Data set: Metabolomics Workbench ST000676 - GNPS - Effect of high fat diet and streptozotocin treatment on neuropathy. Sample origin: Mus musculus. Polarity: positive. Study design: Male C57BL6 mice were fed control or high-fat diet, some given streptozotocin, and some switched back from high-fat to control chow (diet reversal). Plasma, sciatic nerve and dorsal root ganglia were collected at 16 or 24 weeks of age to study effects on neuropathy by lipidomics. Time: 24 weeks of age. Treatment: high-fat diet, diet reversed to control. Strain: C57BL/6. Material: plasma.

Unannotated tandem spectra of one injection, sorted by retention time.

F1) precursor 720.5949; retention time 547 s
[
149.020, 26
161.131, 30
233.225, 26
313.147, 36
317.214, 43
335.220, 60
369.351, 755
391.292, 32
579.539, 230
616.177, 137
617.183, 31
618.214, 29
660.143, 93
661.160, 34
685.562, 65
703.570, 114
720.592, 1000
]

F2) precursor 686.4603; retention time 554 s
[
149.022, 244
167.033, 74
205.085, 82
261.149, 38
279.158, 378
391.284, 1000
408.312, 38
686.453, 170
]

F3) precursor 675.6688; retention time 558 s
[
360.351, 309
638.592, 44
640.629, 1000
641.691, 70
642.092, 86
642.303, 79
642.478, 200
642.670, 173
642.886, 136
658.640, 71
675.667, 81
]

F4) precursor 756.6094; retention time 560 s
[
337.241, 149
397.295, 17
416.310, 14
696.591, 306
756.612, 1000
]

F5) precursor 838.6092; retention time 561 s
[
419.247, 80
680.623, 56
761.515, 92
773.548, 34
778.591, 1000
791.554, 53
]

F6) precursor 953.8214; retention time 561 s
[
149.022, 41
205.085, 86
279.159, 365
360.355, 58
640.631, 1000
658.638, 36
675.668, 420
]

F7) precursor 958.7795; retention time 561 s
[
301.142, 269
680.625, 1000
958.779, 497
]

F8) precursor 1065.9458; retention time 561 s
[
149.024, 97
261.150, 31
279.159, 66
360.348, 30
391.284, 1000
408.315, 39
640.630, 860
675.667, 253
1048.905, 32
1065.936, 291
]

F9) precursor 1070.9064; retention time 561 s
[
413.267, 722
680.625, 811
1070.904, 1000
]

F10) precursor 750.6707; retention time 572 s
[
88.112, 295
479.423, 18
493.422, 14
521.442, 13
549.481, 20
577.531, 22
616.174, 18
617.170, 20
715.589, 32
733.768, 18
748.267, 18
750.674, 1000
]

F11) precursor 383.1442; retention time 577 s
[
301.141, 1000
383.145, 118
]

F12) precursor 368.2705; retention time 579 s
[
88.112, 1000
89.115, 471
90.119, 66
199.968, 52
266.981, 70
323.309, 54
368.268, 553
]

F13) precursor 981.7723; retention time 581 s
[
59.061, 15
221.084, 17
281.052, 38
282.053, 13
283.049, 11
295.103, 6
341.019, 22
342.019, 8
355.070, 32
356.077, 18
357.070, 12
415.032, 6
416.043, 6
428.369, 7
429.091, 42
429.371, 17
430.091, 28
431.084, 26
503.113, 27
504.113, 24
505.107, 28
896.690, 8
921.662, 10
921.710, 19
922.657, 7
923.693, 9
923.754, 8
946.795, 12
964.711, 15
964.780, 5
965.245, 6
965.294, 5
981.784, 1000
]

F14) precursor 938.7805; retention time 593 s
[
88.112, 598
309.224, 33
575.507, 55
577.520, 1000
601.523, 58
623.503, 41
625.522, 51
627.527, 84
639.500, 52
665.502, 82
878.661, 35
903.742, 94
921.723, 62
921.766, 151
923.710, 133
]

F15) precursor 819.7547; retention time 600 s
[
263.238, 33
519.440, 178
520.444, 279
521.457, 409
522.460, 751
523.471, 59
524.476, 104
545.458, 357
546.460, 704
547.473, 525
548.476, 1000
549.490, 119
550.490, 309
573.490, 270
574.493, 679
575.503, 329
576.506, 739
578.520, 62
601.519, 33
602.527, 101
603.539, 45
604.542, 159
784.694, 58
802.705, 293
817.111, 48
]

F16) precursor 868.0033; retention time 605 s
[
161.147, 38
232.175, 46
269.221, 37
285.247, 77
293.241, 97
311.239, 144
521.467, 207
523.477, 1000
549.476, 53
563.800, 572
564.799, 579
565.812, 198
569.472, 54
571.467, 36
571.506, 72
575.490, 54
577.497, 55
577.540, 109
578.515, 109
578.551, 73
595.466, 378
595.507, 111
599.529, 56
601.511, 37
603.529, 111
603.552, 223
611.866, 56
611.898, 147
611.924, 37
613.906, 94
623.499, 328
623.544, 57
809.575, 65
810.611, 65
848.995, 88
851.726, 591
]

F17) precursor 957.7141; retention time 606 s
[
875.715, 1000
899.717, 166
957.703, 996
]

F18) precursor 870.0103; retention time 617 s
[
184.073, 228
264.267, 207
265.274, 219
524.479, 615
547.491, 314
550.496, 331
551.484, 236
551.524, 189
571.487, 337
573.484, 289
573.519, 321
574.491, 386
575.503, 725
576.533, 145
577.525, 1000
588.574, 195
597.483, 345
597.512, 197
598.522, 411
599.488, 296
599.520, 247
603.546, 858
625.525, 202
782.552, 845
782.580, 901
811.583, 172
811.606, 229
811.643, 172
811.671, 488
851.875, 235
852.652, 176
852.707, 627
852.773, 490
852.821, 176
853.704, 353
853.742, 196
]

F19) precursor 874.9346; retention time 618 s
[
261.222, 48
262.226, 40
263.236, 58
264.241, 41
313.273, 34
314.278, 31
550.493, 32
573.491, 164
574.493, 493
575.500, 760
576.508, 922
577.512, 1000
578.525, 374
579.528, 401
599.507, 269
600.509, 780
601.513, 929
602.525, 329
603.528, 400
605.541, 31
839.745, 152
857.755, 954
871.989, 80
]

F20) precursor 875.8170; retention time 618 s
[
262.225, 34
263.232, 38
573.490, 50
574.491, 244
575.498, 533
576.506, 849
577.512, 1000
578.516, 946
579.527, 339
580.531, 275
599.508, 74
600.508, 399
601.512, 812
602.517, 817
603.526, 250
604.529, 231
840.739, 128
857.748, 35
858.758, 913
872.989, 55
]

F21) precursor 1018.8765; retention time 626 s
[
88.113, 65
160.094, 6
161.071, 8
161.107, 5
552.510, 9
575.500, 48
576.516, 19
577.523, 28
578.531, 10
601.516, 10
613.901, 29
853.699, 27
853.750, 9
854.698, 31
854.748, 89
856.763, 9
879.744, 25
906.765, 6
917.361, 6
918.335, 35
918.390, 41
953.746, 25
956.755, 9
957.706, 5
957.793, 6
958.730, 155
958.779, 16
958.808, 9
959.689, 16
1000.718, 13
1001.677, 18
1001.716, 163
1001.768, 10
1001.804, 16
1001.877, 16
1018.887, 1000
]

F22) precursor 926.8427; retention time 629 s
[
203.179, 36
269.226, 40
270.228, 37
287.237, 57
288.239, 49
313.258, 71
314.260, 72
339.289, 81
340.294, 74
341.298, 45
577.521, 329
578.525, 905
579.529, 814
599.502, 147
601.520, 357
602.525, 85
603.536, 355
604.541, 709
605.545, 720
606.557, 35
607.561, 35
624.510, 65
625.517, 189
626.524, 426
627.534, 849
628.544, 81
629.551, 532
651.539, 55
652.541, 248
653.544, 317
891.784, 83
909.790, 1000
923.854, 62
]

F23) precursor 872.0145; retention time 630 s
[
313.284, 83
369.345, 660
369.360, 218
572.460, 56
573.467, 56
573.490, 84
573.507, 224
575.477, 56
575.498, 220
575.520, 744
576.503, 561
576.525, 224
599.503, 556
600.513, 629
603.534, 57
617.515, 174
784.573, 393
784.588, 196
784.608, 1000
854.733, 137
855.721, 68
855.747, 102
]

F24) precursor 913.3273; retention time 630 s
[
607.857, 33
608.865, 295
609.871, 344
610.876, 294
611.884, 205
612.889, 128
613.891, 62
913.328, 1000
]

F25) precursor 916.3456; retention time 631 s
[
610.877, 122
611.882, 680
612.888, 647
613.894, 364
614.898, 58
913.410, 22
916.345, 1000
]

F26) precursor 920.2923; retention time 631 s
[
613.895, 378
614.899, 890
615.902, 1000
616.902, 68
]

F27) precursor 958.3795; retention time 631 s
[
59.062, 45
88.114, 5
102.128, 37
611.874, 9
614.900, 7
615.904, 6
898.310, 6
958.380, 1000
]

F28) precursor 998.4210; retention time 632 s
[
88.111, 107
89.116, 17
100.110, 14
102.126, 115
115.085, 20
116.141, 30
301.138, 31
301.151, 65
302.143, 36
651.531, 24
653.524, 21
653.573, 32
719.581, 168
719.620, 17
720.539, 17
720.576, 399
930.729, 13
930.765, 13
930.783, 61
932.792, 44
954.625, 19
980.923, 26
998.430, 1000
]

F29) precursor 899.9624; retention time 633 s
[
289.250, 30
339.290, 41
575.507, 133
576.508, 38
577.522, 421
578.524, 170
599.505, 98
600.506, 112
601.521, 1000
602.523, 83
603.536, 489
605.548, 35
625.519, 61
626.520, 66
627.539, 310
629.557, 33
865.756, 40
882.764, 130
883.776, 253
]

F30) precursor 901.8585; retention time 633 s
[
263.237, 33
265.251, 34
271.243, 32
289.252, 68
290.256, 37
313.274, 37
339.291, 66
340.293, 39
574.492, 32
575.506, 126
576.509, 236
577.522, 390
578.525, 589
599.506, 67
600.510, 136
601.521, 720
602.524, 1000
603.537, 449
604.540, 693
605.554, 34
606.558, 73
627.539, 292
628.542, 585
630.557, 80
866.774, 151
884.784, 662
898.927, 78
]

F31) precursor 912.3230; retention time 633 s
[
203.181, 7
269.219, 5
287.238, 15
339.300, 7
565.528, 7
577.504, 12
577.541, 7
589.524, 27
591.538, 167
599.499, 13
603.543, 26
606.864, 12
607.856, 156
608.865, 154
609.869, 178
610.877, 107
611.495, 6
611.528, 8
611.883, 89
612.889, 46
613.527, 41
613.893, 20
613.921, 6
614.631, 6
625.526, 31
627.538, 11
630.618, 20
639.536, 13
639.565, 9
877.773, 10
894.871, 44
894.915, 5
895.788, 39
905.759, 27
909.898, 8
912.323, 1000
]

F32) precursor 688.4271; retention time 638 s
[
367.350, 41
369.350, 1000
371.359, 41
392.277, 31
653.383, 54
653.492, 54
671.392, 110
]

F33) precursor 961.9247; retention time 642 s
[
102.127, 1000
103.086, 40
103.131, 122
926.795, 162
944.808, 191
]

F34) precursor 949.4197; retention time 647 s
[
301.140, 89
578.516, 8
603.538, 19
604.541, 29
611.884, 7
612.884, 114
613.895, 83
614.882, 10
642.880, 10
643.937, 21
644.939, 227
645.948, 131
646.951, 7
649.523, 9
650.527, 8
650.615, 13
671.564, 12
932.794, 22
946.387, 8
949.408, 1000
]

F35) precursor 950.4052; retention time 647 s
[
301.136, 22
302.146, 14
603.539, 30
605.557, 12
613.896, 166
614.899, 10
644.947, 35
645.951, 331
646.968, 14
651.529, 12
651.551, 10
933.786, 20
950.412, 1000
]

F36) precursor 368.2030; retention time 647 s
[
88.112, 1000
89.115, 461
90.117, 46
351.233, 35
]

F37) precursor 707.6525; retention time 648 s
[
59.061, 208
161.127, 17
369.357, 12
371.349, 9
383.371, 31
384.368, 122
385.377, 80
385.396, 30
386.384, 41
429.238, 40
581.345, 16
647.314, 12
672.576, 21
690.549, 21
690.628, 43
690.694, 17
690.735, 17
707.648, 1000
]

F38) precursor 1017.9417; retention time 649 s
[
369.353, 314
649.595, 18
935.795, 20
935.829, 10
959.805, 78
1017.944, 1000
]

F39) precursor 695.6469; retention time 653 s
[
327.230, 127
369.354, 197
370.357, 580
371.359, 668
372.360, 242
580.539, 1000
]

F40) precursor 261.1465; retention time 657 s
[
55.061, 132
98.974, 1000
107.087, 369
141.002, 423
142.032, 318
142.039, 106
148.121, 108
158.997, 225
159.992, 788
163.147, 455
201.067, 505
219.976, 528
]
